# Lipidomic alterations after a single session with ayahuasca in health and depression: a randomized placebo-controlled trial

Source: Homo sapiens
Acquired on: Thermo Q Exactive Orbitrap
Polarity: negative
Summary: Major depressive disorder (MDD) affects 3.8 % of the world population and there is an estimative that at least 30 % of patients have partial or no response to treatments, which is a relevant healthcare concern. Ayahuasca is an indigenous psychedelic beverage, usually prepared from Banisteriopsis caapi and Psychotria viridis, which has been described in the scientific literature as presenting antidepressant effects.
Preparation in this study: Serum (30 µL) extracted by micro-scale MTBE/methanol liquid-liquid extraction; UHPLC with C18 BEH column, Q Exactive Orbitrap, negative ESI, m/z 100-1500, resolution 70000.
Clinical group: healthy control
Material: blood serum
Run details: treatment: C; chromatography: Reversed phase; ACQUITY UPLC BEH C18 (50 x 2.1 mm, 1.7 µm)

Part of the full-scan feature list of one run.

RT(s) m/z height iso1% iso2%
560 548.2986 2.0e5 - -
560 156.9441 1.9e5 - -
560 415.2338 1.7e5 - -
560 209.0672 1.4e5 - -
560 840.5763 1.4e5 - -
560 209.0042 1.2e5 - -
560 245.1032 1.1e5 - -
560 621.2992 2.8e5 - -
560 465.2632 2.7e5 - -
560 132.8678 2.5e5 - -
560 229.1081 1.7e5 - -
560 642.5426 1.5e5 - -
560 269.0132 1.2e5 - -
560 418.9136 1.2e5 - -
560 431.0300 1.1e5 - -
560 217.0200 8.0e4 - -
561 200.9452 1.8e5 - -
561 171.0200 1.8e5 - -
561 271.2283 1.8e5 - -
561 640.5710 1.7e5 - -
561 475.2542 1.5e5 - -
561 361.0120 1.5e5 - -
561 761.5973 1.4e5 - -
561 512.3276 1.4e5 - -
561 221.9995 1.1e5 - -
561 298.2468 1.1e5 - -
561 870.6230 1.1e5 - -
562 686.5685 1.6e5 - -
562 461.2400 1.2e5 - -
562 614.9851 1.2e5 - -
562 577.5206 9.8e4 - -
562 375.2027 1.3e5 - -
562 293.8913 1.3e5 - -
562 285.2706 1.2e5 - -
562 516.9353 1.1e5 - -
562 187.1339 9.1e4 - -
563 148.9701 1.3e5 - -
563 289.1293 1.1e5 - -
563 453.3940 8.3e4 - -
564 178.0954 1.6e5 - -
564 229.1444 1.5e5 - -
564 134.8654 1.5e5 - -
564 403.1971 1.4e5 - -
564 200.1737 1.1e5 - -
564 336.9096 9.2e4 - -
565 778.5878 2.4e5 59 -
565 803.2626 1.9e5 - -
565 162.0197 1.6e5 - -
565 245.9970 1.5e5 - -
565 393.1711 1.3e5 - -
565 403.2334 1.2e5 - -
565 765.3409 1.1e5 - -
565 158.9890 1.0e5 - -
565 141.0920 9.9e4 - -
565 270.2525 9.2e4 - -
565 229.0447 1.6e5 - -
565 433.3172 1.6e5 - -
565 681.3018 1.5e5 - -
565 690.3640 1.1e5 - -
565 336.9645 1.1e5 - -
565 159.1026 1.0e5 - -
565 642.2636 1.0e5 - -
565 392.9054 9.5e4 - -
566 299.1499 1.9e5 - -
566 428.9153 1.5e5 - -
566 343.1761 1.3e5 - -
566 558.3032 1.3e5 - -
566 155.1077 1.1e5 - -
566 508.4805 1.0e5 - -
567 234.1581 1.8e5 - -
567 359.2077 1.4e5 - -
567 173.0819 1.3e5 - -
567 315.1814 1.1e5 - -
567 271.1915 8.8e4 - -
568 473.3845 3.8e5 - -
568 345.1555 1.3e5 - -
568 568.3531 1.0e5 - -
568 364.9858 1.0e5 - -
568 354.0140 1.4e5 - -
568 597.3493 1.2e5 - -
568 299.1866 1.2e5 - -
568 419.2292 9.6e4 - -
568 674.3485 8.8e4 - -
569 141.0112 2.7e5 - -
569 465.5734 1.8e5 - -
569 486.3105 1.4e5 - -
569 283.1917 1.3e5 - -
569 213.1135 1.2e5 - -
569 633.3264 1.0e5 - -
570 239.1289 1.4e5 - -
570 113.0609 1.4e5 - -
570 545.2836 1.3e5 - -
570 492.2466 1.3e5 - -
570 665.5832 1.2e5 - -
570 171.0662 1.2e5 - -
570 333.1557 1.2e5 - -
570 475.2543 1.0e5 - -
570 276.9431 9.7e4 - -
570 203.0297 2.1e5 - -
570 216.9883 1.6e5 - -
570 637.3061 1.4e5 - -
570 479.3743 1.4e5 - -
570 301.1294 1.1e5 - -
570 412.9505 1.1e5 - -
570 317.1969 9.2e4 - -
571 217.0135 3.5e5 - -
571 509.3157 1.7e5 - -
571 623.5623 1.4e5 - -
571 149.0094 1.4e5 - -
571 614.9848 1.2e5 - -
571 275.1503 1.1e5 - -
572 892.6061 1.2e5 - -
573 213.0257 3.5e5 - -
573 217.0897 1.6e5 - -
573 301.1659 1.3e5 - -
573 341.1964 1.3e5 - -
573 768.3149 8.8e4 - -
573 217.0140 3.7e5 - -
573 183.0045 1.3e5 - -
573 186.1136 1.2e5 - -
574 201.0769 1.6e5 - -
574 300.2627 1.4e5 - -
574 264.9463 1.4e5 - -
574 532.9822 1.3e5 - -
574 437.2765 1.3e5 - -
574 512.3286 1.2e5 - -
574 487.2900 1.2e5 - -
574 156.0049 1.0e5 - -
574 287.1505 9.1e4 - -
575 221.9994 1.4e5 - -
575 217.1081 1.3e5 - -
575 562.2894 1.2e5 - -
575 226.1450 1.2e5 - -
575 255.1239 1.1e5 - -
575 158.9889 1.3e5 - -
575 194.9281 1.1e5 - -
575 215.1653 9.9e4 - -
575 415.1977 9.1e4 - -
576 227.1654 1.5e5 - -
576 271.2282 1.4e5 - -
576 343.1760 1.3e5 - -
576 224.0233 1.3e5 - -
576 268.9016 1.2e5 - -
576 148.9701 1.1e5 - -
576 112.0016 1.1e5 - -
576 619.3255 9.5e4 - -
576 227.0927 9.5e4 - -
577 216.9886 1.8e5 - -
577 457.9990 1.5e5 - -
577 375.1662 1.5e5 - -
577 285.2708 1.1e5 - -
577 320.9971 1.0e5 - -
577 336.9520 9.9e4 - -
578 131.0713 1.1e5 - -
578 478.9340 7.4e4 - -
578 174.9925 1.7e5 - -
578 276.9315 1.4e5 - -
578 141.0242 1.3e5 - -
578 473.2766 9.4e4 - -
578 371.2077 8.9e4 - -
579 465.4309 1.2e5 - -
580 229.1081 1.1e5 - -
580 465.5770 1.1e5 - -
580 159.1026 1.1e5 - -
580 693.3014 1.1e5 - -
580 526.3317 1.1e5 - -
580 155.1077 1.0e5 - -
580 313.9311 2.6e5 - -
580 853.5905 1.6e5 69 -
580 748.3316 1.4e5 - -
580 245.9968 1.3e5 - -
580 142.0121 1.1e5 - -
581 389.1818 1.1e5 - -
581 429.2128 1.0e5 - -
581 525.3098 1.0e5 - -
581 141.0921 9.2e4 - -
581 399.2029 9.0e4 - -
582 141.0115 2.6e5 - -
582 743.2943 1.3e5 - -
582 681.3018 1.3e5 - -
582 134.8652 1.2e5 - -
582 375.2027 1.2e5 - -
582 437.2766 1.2e5 - -
582 510.9184 1.1e5 - -
582 389.2191 8.6e4 - -
582 246.9941 7.7e4 - -
582 333.1557 7.0e4 - -
583 194.9888 1.6e5 - -
583 178.1238 1.2e5 - -
583 197.9632 1.1e5 - -
583 275.0263 1.0e5 - -
583 621.0018 9.7e4 - -
583 330.9470 9.2e4 - -
583 269.1396 8.9e4 - -
583 353.3425 2.5e5 - -
583 217.0173 1.8e5 - -
583 486.3104 1.3e5 - -
583 225.1135 1.1e5 - -
583 267.2330 1.1e5 - -
584 216.9887 1.6e5 - -
